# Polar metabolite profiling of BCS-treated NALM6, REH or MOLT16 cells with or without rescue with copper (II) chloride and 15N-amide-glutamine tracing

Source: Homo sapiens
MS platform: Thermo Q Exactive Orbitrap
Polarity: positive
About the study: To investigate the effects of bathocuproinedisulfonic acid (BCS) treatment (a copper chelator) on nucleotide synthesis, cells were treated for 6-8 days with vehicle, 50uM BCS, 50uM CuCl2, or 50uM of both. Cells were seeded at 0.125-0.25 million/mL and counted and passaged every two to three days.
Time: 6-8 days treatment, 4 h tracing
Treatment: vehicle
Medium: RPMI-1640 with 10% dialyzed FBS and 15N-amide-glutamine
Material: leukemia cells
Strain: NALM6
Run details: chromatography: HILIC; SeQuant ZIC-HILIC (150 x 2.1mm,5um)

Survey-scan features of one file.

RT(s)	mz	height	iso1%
822	710.645	7.1e4	-
823	256.964	6.0e4	-
825	188.176	2.1e5	-
825	234.982	1.9e5	-
825	142.948	1.1e5	-
828	266.172	6.1e4	-
830	247.164	3.6e5	14
831	474.084	1.2e5	-
833	347.071	1.5e5	-
833	452.102	7.1e4	-
834	327.007	1.8e5	-
834	993.302	1.5e5	-
834	828.420	1.1e5	-
834	128.107	8.6e4	-
836	344.040	2.1e5	-
836	709.787	1.9e5	-
836	382.013	1.8e5	-
836	621.565	1.4e5	-
836	709.088	1.3e5	-
836	251.185	1.1e5	-
836	151.097	9.1e4	-
836	436.340	6.7e4	-
836	152.034	6.4e4	-
836	163.076	6.3e4	-
837	419.314	5.1e5	-
837	660.171	3.7e5	26
837	73.902	3.7e5	-
837	681.096	3.1e5	23
837	709.930	2.5e5	-
837	555.144	2.1e5	25
837	240.050	1.9e5	-
837	84.044	1.5e5	-
837	422.035	1.5e5	-
837	385.071	1.4e5	-
837	176.034	1.3e5	-
837	827.920	1.2e5	110
837	339.101	1.2e5	-
837	166.050	1.2e5	-
837	129.018	1.1e5	-
837	400.052	1.1e5	-
